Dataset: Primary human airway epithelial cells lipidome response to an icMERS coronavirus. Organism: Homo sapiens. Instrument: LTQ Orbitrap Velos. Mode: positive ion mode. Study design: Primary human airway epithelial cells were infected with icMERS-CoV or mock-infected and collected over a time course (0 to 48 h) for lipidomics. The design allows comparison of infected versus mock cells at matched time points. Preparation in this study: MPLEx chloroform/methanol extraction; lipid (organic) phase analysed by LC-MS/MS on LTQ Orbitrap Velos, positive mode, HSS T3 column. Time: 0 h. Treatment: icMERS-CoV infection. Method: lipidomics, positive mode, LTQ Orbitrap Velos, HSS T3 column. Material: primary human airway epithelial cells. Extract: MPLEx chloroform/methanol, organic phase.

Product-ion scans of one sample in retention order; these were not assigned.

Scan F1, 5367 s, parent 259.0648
89.9844   4%, 122.1036   5%, 141.0989   9%, 157.1999   5%, 158.0977   5%, 159.0912   8%, 162.1506   100%, 174.0703   5%, 175.1788   8%, 177.1615   7%, 185.0542   44%, 190.1580   7%, 198.2433   40%, 199.2071   36%, 200.2237   21%, 201.1355   11%, 202.1983   25%, 203.1961   21%, 211.2450   5%, 213.1214   8%, 217.1136   29%, 218.1510   4%, 223.0981   10%, 227.2323   5%, 229.1724   26%, 230.2512   8%, 241.2003   57%, 242.2062   21%

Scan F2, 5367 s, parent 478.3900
304.9032   15%, 322.9141   29%, 360.8380   26%, 418.8556   10%, 419.8515   100%

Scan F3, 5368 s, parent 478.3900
179.0366   9%, 241.1707   7%, 327.8089   7%, 332.1827   6%, 333.2766   7%, 359.9315   20%, 360.9280   21%, 373.1566   7%, 375.0251   13%, 376.0435   6%, 386.4173   7%, 390.4543   6%, 391.3737   6%, 393.1474   31%, 393.9500   22%, 396.3347   8%, 397.2310   8%, 403.2153   8%, 406.2727   7%, 415.2542   9%, 416.3043   7%, 420.0618   78%, 421.2193   34%, 433.3976   9%, 434.3635   20%, 437.0001   34%, 442.1227   11%, 443.4216   12%, 448.2837   8%, 450.5127   6%, 459.7201   16%, 460.5109   100%, 461.4530   68%, 462.4928   6%, 469.6535   23%, 470.4154   11%

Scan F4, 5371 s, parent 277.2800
132.0830   35%, 146.1396   100%, 217.1271   4%, 259.2484   14%

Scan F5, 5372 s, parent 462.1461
377.1907   6%, 402.0578   7%, 404.1562   5%, 444.1483   16%, 445.1411   100%

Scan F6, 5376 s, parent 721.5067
184.0810   16%, 338.3468   13%, 409.1218   13%, 422.4396   17%, 466.9589   30%, 479.3596   20%, 492.9679   14%, 515.3125   17%, 538.3199   14%, 543.4456   19%, 551.2073   17%, 574.7117   22%, 575.6028   14%, 576.5195   13%, 591.1494   19%, 595.4594   94%, 596.4318   35%, 604.0062   18%, 605.2678   18%, 616.2051   13%, 633.6074   17%, 636.0928   18%, 637.2462   31%, 661.0439   55%, 661.9382   16%, 663.7816   23%, 667.4258   18%, 678.4314   37%, 679.5649   39%, 685.2175   29%, 686.6227   18%, 696.3682   21%, 702.7048   31%, 703.6650   100%, 704.6382   52%, 705.4767   36%

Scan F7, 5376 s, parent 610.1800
149.0446   16%, 167.0553   6%, 221.0841   26%, 239.0946   15%, 281.0506   12%, 285.0091   29%, 296.3306   5%, 297.3340   5%, 299.0611   21%, 344.9761   5%, 353.3965   6%, 355.0696   100%, 400.9839   9%, 415.0355   9%, 418.9942   8%, 591.6626   7%

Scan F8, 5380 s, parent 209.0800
149.0178   88%, 152.0593   17%, 167.0200   42%, 191.0449   100%

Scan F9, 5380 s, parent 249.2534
118.1225   37%, 132.1381   100%

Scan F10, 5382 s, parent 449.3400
91.0194   54%, 92.0971   50%, 104.1087   66%, 123.1165   79%, 144.1767   55%, 146.8755   60%, 147.0108   53%, 149.0236   100%, 227.0422   71%, 360.8238   54%, 430.2512   58%

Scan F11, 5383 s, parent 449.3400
141.1758   18%, 142.1422   20%, 143.1724   8%, 177.1302   6%, 277.2749   5%, 287.0640   5%, 289.1874   11%, 290.1671   15%, 291.2187   13%, 305.1574   6%, 309.3342   6%, 333.1626   7%, 344.1332   6%, 349.2595   7%, 350.2820   10%, 361.2737   6%, 362.9381   6%, 364.0442   19%, 365.1631   13%, 387.3458   4%, 389.2055   38%, 390.2982   17%, 391.2205   16%, 392.1912   12%, 401.2469   7%, 406.0558   7%, 407.1697   5%, 408.0948   5%, 413.0056   9%, 422.2146   5%, 431.3165   100%, 432.3815   23%, 433.1359   15%, 440.0926   9%, 441.1298   5%

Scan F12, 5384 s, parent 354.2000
103.0879   100%, 118.1076   48%, 175.1133   66%, 337.2831   34%

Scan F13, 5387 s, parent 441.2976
109.1194   5%, 111.1090   6%, 156.9777   6%, 171.1023   6%, 185.1490   21%, 219.2092   5%, 239.2709   4%, 253.1619   5%, 254.9322   7%, 266.7466   8%, 269.2441   7%, 281.0340   5%, 284.0531   9%, 293.0957   6%, 301.2457   8%, 313.3428   7%, 315.1729   23%, 323.2345   5%, 325.3657   5%, 356.0877   23%, 357.1700   71%, 359.1786   5%, 367.0742   7%, 371.4065   5%, 381.1386   76%, 382.1208   12%, 383.1410   19%, 395.3723   5%, 397.2572   6%, 398.4584   6%, 399.2654   23%, 405.1471   11%, 407.4510   4%, 411.3324   5%, 423.3550   100%, 424.2571   35%

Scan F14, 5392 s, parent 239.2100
124.0786   20%, 125.0932   5%, 138.0981   12%, 139.1006   18%, 140.0959   8%, 164.0977   11%, 166.1482   19%, 167.1318   17%, 179.0127   15%, 181.1426   5%, 182.1263   42%, 195.0598   6%, 196.0794   30%, 197.0301   16%, 221.1591   100%, 222.1291   40%

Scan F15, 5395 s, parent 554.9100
469.4366   4%, 470.2809   8%, 495.1021   7%, 497.3211   8%, 511.8163   4%, 536.5213   16%, 537.7788   100%

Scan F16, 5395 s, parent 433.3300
98.9840   100%, 149.0231   13%, 154.1198   12%, 208.9525   27%, 210.9498   28%, 239.0006   6%, 320.9195   6%, 322.9165   4%, 392.8477   9%, 433.3302   9%

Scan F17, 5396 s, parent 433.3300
99.1238   29%, 127.1434   53%, 141.1203   53%, 148.9977   10%, 154.1309   17%, 155.0264   7%, 163.2084   7%, 197.1040   11%, 211.2279   9%, 223.1059   7%, 269.0976   7%, 275.2026   58%, 289.0983   64%, 293.1898   20%, 294.0994   10%, 307.2796   29%, 319.1639   8%, 320.9928   100%, 323.0460   72%, 330.0453   11%, 343.1339   7%, 345.0859   21%, 348.2195   21%, 349.0806   17%, 359.2582   10%, 361.1355   7%, 373.0726   33%, 374.3568   31%, 375.1722   32%, 376.2326   10%, 389.7202   6%, 391.2137   14%, 397.3192   13%, 405.3422   9%, 415.3815   95%, 416.3966   68%

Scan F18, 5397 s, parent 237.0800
116.9679   37%, 195.0359   100%, 237.0828   13%

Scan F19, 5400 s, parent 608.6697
523.2998   5%, 551.5436   5%, 552.4714   12%, 590.7933   100%, 591.7479   71%

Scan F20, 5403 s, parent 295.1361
138.1374   10%, 140.1054   19%, 141.1120   4%, 178.1355   6%, 180.2234   11%, 181.1802   29%, 195.2495   11%, 196.2216   36%, 198.1819   5%, 220.2398   15%, 235.1548   17%, 237.1071   16%, 238.2303   100%, 239.1175   5%, 253.2852   4%, 267.1298   7%, 277.2346   68%, 278.2360   52%

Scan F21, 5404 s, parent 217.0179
114.0722   8%, 115.0853   5%, 143.8849   7%, 154.9967   13%, 155.9418   9%, 157.0713   100%, 157.9993   31%, 159.1511   11%, 173.0529   26%, 174.1880   9%, 175.0926   10%, 175.9509   73%, 189.1888   5%, 198.1405   7%, 199.1239   38%, 200.1332   15%
